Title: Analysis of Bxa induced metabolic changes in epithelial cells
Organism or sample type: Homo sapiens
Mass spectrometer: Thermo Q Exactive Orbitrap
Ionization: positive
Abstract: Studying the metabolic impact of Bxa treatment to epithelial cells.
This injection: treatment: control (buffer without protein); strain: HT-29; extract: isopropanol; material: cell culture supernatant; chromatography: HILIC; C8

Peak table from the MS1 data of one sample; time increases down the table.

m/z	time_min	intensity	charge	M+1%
111.055	9.45	4.7e4	-	-
349.094	9.45	3.0e4	1	17
175.115	9.45	5.6e4	-	-
221.124	9.45	5.5e4	-	-
156.074	9.45	3.3e4	-	-
217.050	9.45	3.1e4	-	-
70.065	9.46	2.4e4	-	-
610.268	9.46	3.7e4	1	28
84.960	9.47	1.3e5	-	-
166.086	9.47	3.1e4	-	-
371.076	9.47	1.9e4	-	-
200.041	9.47	5.1e4	-	-
156.080	9.47	3.3e4	-	-
628.279	9.48	3.3e4	-	-
314.643	9.48	2.4e4	-	-
571.257	9.49	5.9e4	1	21
157.074	9.50	5.4e4	-	-
115.087	9.50	9.8e4	1	5
340.130	9.51	3.5e4	1	17
85.084	9.51	3.0e4	-	-
189.135	9.51	1.9e5	1	8
147.108	9.51	4.8e4	-	-
175.115	9.51	3.9e4	-	-
194.033	9.51	3.1e4	-	-
201.160	9.51	2.1e4	-	-
219.170	9.52	2.2e4	-	-
163.144	9.53	5.8e4	-	-
511.718	9.53	2.3e4	-	-
128.107	9.53	2.1e4	-	-
368.129	9.53	1.9e4	-	-
145.134	9.54	7.5e4	-	-
591.279	9.54	2.9e4	2	64
419.692	9.54	2.7e4	-	-
426.201	9.54	1.1e5	2	30
580.288	9.54	6.1e4	1	13
508.217	9.54	3.7e4	1	23
503.735	9.54	3.7e4	2	41
530.199	9.54	3.6e4	1	17
441.673	9.54	3.2e4	2	44
112.076	9.54	2.8e4	-	-
215.088	9.54	2.7e4	-	-
203.150	9.54	2.7e4	-	-
488.262	9.55	2.0e5	2	41
331.166	9.55	1.8e5	1	11
510.244	9.55	1.8e5	2	38
191.077	9.55	1.7e5	1	6
521.235	9.55	1.5e5	1	17
645.359	9.55	1.5e5	1	28
148.110	9.55	1.3e5	1	6
667.341	9.55	1.2e5	1	27
415.210	9.55	1.0e5	2	41
499.755	9.55	9.8e4	2	57
315.201	9.55	8.9e4	-	-
293.219	9.55	8.9e4	1	13
359.165	9.55	8.7e4	1	16
683.305	9.55	8.4e4	1	31
689.323	9.55	8.3e4	1	24
623.377	9.55	6.8e4	1	27
185.069	9.55	6.2e4	-	-
486.235	9.55	6.0e4	1	16
437.192	9.55	5.6e4	1	9
507.236	9.55	5.3e4	2	47
404.219	9.55	5.2e4	2	39
518.227	9.55	5.2e4	2	47
661.324	9.55	4.4e4	1	29
353.148	9.55	3.9e4	-	-
602.271	9.55	3.9e4	2	49
514.726	9.55	3.8e4	2	47
430.682	9.55	3.6e4	-	-
521.737	9.55	3.6e4	2	74
315.188	9.55	3.4e4	-	-
101.107	9.55	3.3e4	-	-
527.252	9.55	2.9e4	-	-
226.086	9.55	2.9e4	-	-
522.709	9.55	2.7e4	-	-
605.279	9.55	2.1e4	2	51
580.790	9.55	1.9e4	2	43
461.294	9.55	1.9e4	-	-
72.081	9.55	5.3e4	-	-
337.183	9.55	4.8e4	1	16
477.773	9.55	4.5e4	-	-
525.717	9.55	3.6e4	2	44
440.200	9.55	3.4e4	-	-
569.298	9.55	3.2e4	-	-
515.218	9.55	3.2e4	1	22
559.246	9.55	2.9e4	1	25
429.209	9.55	2.8e4	-	-
692.269	9.55	2.8e4	-	-
664.332	9.55	2.3e4	2	54
407.227	9.55	2.1e4	-	-
496.245	9.55	2.0e4	-	-
418.218	9.56	2.3e4	-	-
541.236	9.57	5.0e4	1	23
492.744	9.57	2.4e4	-	-
686.314	9.57	2.0e4	2	58
175.114	9.58	2.5e4	-	-
156.073	9.58	2.3e4	-	-
130.090	9.58	2.7e4	-	-
166.086	9.60	2.5e4	-	-
227.137	9.61	2.7e4	-	-
309.166	9.62	3.5e4	1	14
170.092	9.63	2.3e4	-	-
366.151	9.64	2.4e4	-	-
74.096	9.64	7.1e4	-	-
291.185	9.64	6.7e4	1	12
246.156	9.64	4.7e4	1	13
388.177	9.65	5.7e4	2	34
132.102	9.67	1.5e5	-	-
176.122	9.68	1.9e5	-	-
158.027	9.68	1.0e5	-	-
143.997	9.69	9.4e4	1	4
191.139	9.69	5.8e4	1	9
253.047	9.70	3.8e4	-	-
163.133	9.70	1.2e5	1	11
158.027	9.71	1.1e5	-	-
203.081	9.71	1.1e5	-	-
74.096	9.71	8.2e4	1	6
321.035	9.71	2.0e4	-	-
232.140	9.72	4.0e4	-	-
84.960	9.72	1.1e5	-	-
292.198	9.72	3.9e4	1	17
188.139	9.72	2.2e4	-	-
147.077	9.73	2.7e4	-	-
170.081	9.74	1.8e5	-	-
143.997	9.74	9.3e4	-	-
296.046	9.74	3.0e4	-	-
325.161	9.75	3.6e4	1	14
148.043	9.75	2.9e4	-	-
266.110	9.76	1.3e5	-	-
370.167	9.78	2.6e4	-	-
178.086	9.78	5.3e4	-	-
74.096	9.81	5.5e4	-	-
264.846	9.81	2.1e4	-	-
81.045	9.81	5.0e4	-	-
265.376	9.81	2.1e4	-	-
266.109	9.82	1.2e5	-	-
163.098	9.82	4.9e4	1	10
123.068	9.82	4.1e4	-	-
263.775	9.83	2.6e4	-	-
266.459	9.83	2.5e4	-	-
382.191	9.84	2.5e4	1	20
264.849	9.84	2.1e4	-	-
265.120	9.85	1.8e5	-	-
265.124	9.85	1.0e5	-	-
265.126	9.85	4.8e4	-	-
170.118	9.85	9.9e4	1	13
130.086	9.86	1.5e5	-	-
161.128	9.87	1.8e5	1	7
132.102	9.90	1.3e5	-	-
388.177	9.90	3.6e4	2	42
84.960	9.90	8.8e4	-	-
241.155	9.91	1.1e5	1	16
158.118	9.91	4.5e4	1	9
365.659	9.91	2.0e4	-	-
170.081	9.93	1.7e5	-	-
132.102	9.93	1.4e5	-	-
204.147	9.93	2.8e4	-	-
163.133	9.94	1.3e5	-	-
176.122	9.94	2.2e4	-	-
158.027	9.94	1.1e5	-	-
249.096	9.95	3.9e4	1	10
152.947	9.96	3.1e4	-	-
152.071	9.96	2.3e4	-	-
130.086	9.97	1.1e5	-	-
247.167	9.97	3.6e4	-	-
163.133	9.98	1.4e5	-	-
158.027	9.99	1.2e5	-	-
203.081	10.00	1.1e5	-	-
438.379	10.01	2.3e4	-	-
170.081	10.01	1.9e5	-	-
132.102	10.01	1.5e5	-	-
171.149	10.02	6.6e4	-	-
203.081	10.03	1.2e5	-	-
158.027	10.04	1.2e5	-	-
143.997	10.05	8.7e4	-	-
132.102	10.06	1.7e5	-	-
166.086	10.06	4.5e4	-	-
178.086	10.06	3.1e4	1	12
526.432	10.08	2.3e4	-	-
316.321	10.09	9.8e4	-	-
330.300	10.09	2.5e4	-	-
90.055	10.09	2.2e4	-	-
175.119	10.12	2.0e5	-	-
122.071	10.12	7.5e4	-	-
220.935	10.12	4.3e4	-	-
255.944	10.12	2.4e4	-	-
147.113	10.14	9.0e4	-	-
282.905	10.14	2.6e4	-	-
124.087	10.15	2.7e4	-	-
132.102	10.16	1.8e5	-	-
74.096	10.16	1.1e5	-	-
482.405	10.16	2.6e4	-	-
170.081	10.17	1.8e5	-	-
130.086	10.17	6.5e4	-	-
122.071	10.17	5.2e4	-	-
288.922	10.17	4.2e4	-	-
132.102	10.18	1.5e5	-	-
203.081	10.19	1.3e5	-	-
158.027	10.19	1.3e5	-	-
123.080	10.20	2.1e4	-	-
146.081	10.21	5.0e4	-	-
141.959	10.23	4.4e4	-	-
184.986	10.24	2.2e4	-	-
215.139	10.24	1.9e4	-	-
132.102	10.24	1.5e5	-	-
262.180	10.24	3.0e4	1	21
163.133	10.25	1.5e5	-	-
158.027	10.25	1.3e5	-	-
391.188	10.25	2.2e4	2	36
228.196	10.25	4.3e4	-	-
170.081	10.26	1.8e5	-	-
296.046	10.26	8.2e4	-	-
163.133	10.28	1.4e5	-	-
158.027	10.30	1.2e5	-	-
317.325	10.30	2.1e4	-	-
289.293	10.31	5.6e4	-	-
491.247	10.31	2.8e4	1	26
203.081	10.32	1.2e5	-	-
163.133	10.33	1.3e5	-	-
84.960	10.33	8.0e4	-	-
156.077	10.33	1.0e5	-	-
192.074	10.35	2.0e4	-	-
625.279	10.37	2.2e4	-	-
170.092	10.38	1.5e5	-	-
425.199	10.38	3.1e4	-	-
407.188	10.39	3.3e4	-	-
603.292	10.39	2.5e4	-	-
558.262	10.39	1.9e4	-	-
175.144	10.39	1.2e5	-	-
176.092	10.39	5.0e4	-	-
302.149	10.40	2.6e4	-	-
292.643	10.41	1.0e5	2	23
602.289	10.41	1.6e5	-	-
156.077	10.41	8.9e4	-	-
604.255	10.41	7.4e4	1	21
252.144	10.41	4.0e4	1	10
666.226	10.41	2.6e4	-	-
301.648	10.43	1.5e5	-	-
308.155	10.43	2.4e4	-	-
600.313	10.43	2.0e4	-	-
156.077	10.44	8.9e4	-	-
614.300	10.44	5.6e4	-	-
177.123	10.45	3.2e4	-	-
132.102	10.45	1.2e5	-	-
307.653	10.45	9.1e4	-	-
298.648	10.45	3.1e4	-	-
170.092	10.46	9.6e4	-	-
596.289	10.47	3.6e4	-	-
163.133	10.48	1.2e5	-	-
318.600	10.48	2.0e4	-	-
203.081	10.49	1.0e5	-	-
113.107	10.49	8.0e4	1	8
175.144	10.51	1.8e5	-	-
344.143	10.51	2.5e4	-	-
132.102	10.52	1.2e5	-	-
203.081	10.52	1.0e5	-	-
203.081	10.55	1.1e5	-	-
156.077	10.56	6.6e4	-	-
544.247	10.56	4.4e4	1	24
362.118	10.56	2.5e4	-	-
685.282	10.57	7.7e4	-	-
296.066	10.57	5.4e4	1	10
429.197	10.57	2.2e4	2	36
104.107	10.58	5.5e4	-	-
537.195	10.58	4.7e4	1	19
686.286	10.59	2.1e4	-	-
132.102	10.60	1.2e5	-	-
158.027	10.60	1.1e5	-	-
102.055	10.62	3.5e4	-	-
163.133	10.63	1.3e5	-	-
203.081	10.64	1.0e5	-	-
164.074	10.64	4.2e4	-	-
158.027	10.66	1.2e5	-	-
140.068	10.66	2.2e4	-	-
163.133	10.68	1.3e5	-	-
170.081	10.68	1.2e5	-	-
241.130	10.70	2.4e4	-	-
170.081	10.71	1.1e5	-	-
132.102	10.73	1.3e5	-	-
163.133	10.74	1.5e5	-	-
203.081	10.75	1.1e5	-	-
74.096	10.75	8.9e4	-	-
170.081	10.75	1.3e5	-	-
260.197	10.75	4.4e4	1	13
158.027	10.76	1.3e5	-	-
132.102	10.77	1.3e5	-	-
203.081	10.77	1.2e5	-	-
74.096	10.77	9.1e4	-	-
158.027	10.79	1.3e5	-	-
250.178	10.79	3.9e4	-	-
175.119	10.82	1.2e5	-	-
74.096	10.82	1.1e5	-	-
158.027	10.82	1.3e5	-	-
132.102	10.83	1.2e5	-	-
163.133	10.84	1.4e5	-	-
175.119	10.86	1.0e5	-	-
163.133	10.87	1.4e5	-	-
132.102	10.90	1.3e5	-	-
170.081	10.94	1.3e5	-	-
84.960	10.95	6.9e4	-	-
143.997	10.97	6.1e4	-	-
158.027	10.97	1.4e5	-	-
246.181	10.97	9.7e4	1	13
163.133	10.98	1.5e5	-	-
158.027	11.05	1.4e5	-	-
132.102	11.05	1.3e5	-	-
171.186	11.11	1.9e4	-	-
141.959	11.14	9.4e4	-	-
132.102	11.15	1.4e5	-	-
163.133	11.19	1.5e5	-	-
129.102	11.19	4.8e4	-	-
170.081	11.19	1.1e5	-	-
158.027	11.21	1.4e5	-	-
141.959	11.23	1.1e5	-	-
296.046	11.25	5.8e4	-	-
128.071	11.26	4.7e4	-	-
158.027	11.29	1.4e5	-	-
163.133	11.29	1.6e5	-	-
86.096	11.31	5.6e4	-	-
170.081	11.32	1.2e5	-	-
184.073	11.33	2.0e4	-	-
158.027	11.34	1.6e5	-	-
132.102	11.34	1.2e5	-	-
163.133	11.35	1.4e5	-	-
141.959	11.35	1.1e5	1	4
132.102	11.36	1.3e5	-	-
170.081	11.37	1.0e5	-	-
74.096	11.39	1.0e5	-	-
144.982	11.39	6.7e4	-	-
163.133	11.42	1.5e5	-	-
141.959	11.45	1.1e5	1	3
132.102	11.46	1.4e5	-	-
144.982	11.46	5.9e4	-	-
158.027	11.49	1.4e5	-	-
190.163	11.49	1.0e5	-	-
223.988	11.50	2.6e4	-	-
163.133	11.52	1.5e5	-	-
158.027	11.53	1.4e5	-	-
163.133	11.54	1.5e5	-	-
144.982	11.56	6.8e4	-	-
132.102	11.57	1.3e5	-	-
141.959	11.58	1.2e5	-	-
74.096	11.58	1.0e5	-	-
170.081	11.58	1.0e5	-	-
163.133	11.59	1.7e5	-	-
170.081	11.61	9.9e4	-	-
357.250	11.61	2.7e4	1	20
179.128	11.62	3.2e4	-	-
162.076	11.65	5.7e4	-	-
143.997	11.65	5.4e4	-	-
132.102	11.65	1.3e5	-	-
158.027	11.69	1.6e5	-	-
170.081	11.69	1.0e5	-	-
144.982	11.69	7.2e4	-	-
74.096	11.69	9.2e4	-	-
159.969	11.70	2.9e4	-	-
141.959	11.72	1.3e5	-	-
132.102	11.73	1.2e5	-	-
74.096	11.76	9.7e4	-	-
84.960	11.77	5.7e4	-	-
158.027	11.78	1.6e5	-	-
74.096	11.78	9.9e4	-	-
170.081	11.80	9.4e4	-	-
158.027	11.84	1.5e5	-	-
163.133	11.86	1.6e5	-	-
141.959	11.87	1.4e5	1	4
132.102	11.87	1.2e5	-	-
203.081	11.88	1.3e5	-	-
144.982	11.89	6.7e4	-	-
158.027	11.91	1.5e5	-	-
170.081	11.91	1.0e5	-	-
84.960	11.91	6.0e4	-	-
203.081	11.92	1.3e5	-	-
226.952	11.92	2.1e4	-	-
132.102	11.93	1.2e5	-	-
158.027	11.96	1.5e5	-	-
141.959	11.99	1.5e5	1	3
163.133	11.99	1.6e5	-	-
163.133	12.01	1.7e5	-	-
141.959	12.01	1.5e5	1	4
158.027	12.03	1.6e5	-	-
170.081	12.04	8.6e4	-	-
144.982	12.05	6.9e4	-	-
163.133	12.05	1.7e5	-	-
141.959	12.05	1.5e5	-	-
132.102	12.07	1.2e5	-	-
162.076	12.10	5.7e4	-	-
132.102	12.11	1.3e5	-	-
141.959	12.12	1.6e5	-	-
158.027	12.13	1.7e5	-	-
163.133	12.14	1.6e5	-	-
170.081	12.14	8.8e4	-	-
203.081	12.16	1.3e5	-	-
132.102	12.16	1.2e5	-	-
141.959	12.17	1.6e5	-	-
170.081	12.17	8.6e4	-	-
141.000	12.17	5.7e4	-	-
141.959	12.20	1.6e5	-	-
144.982	12.21	7.1e4	-	-
74.096	12.21	1.1e5	-	-
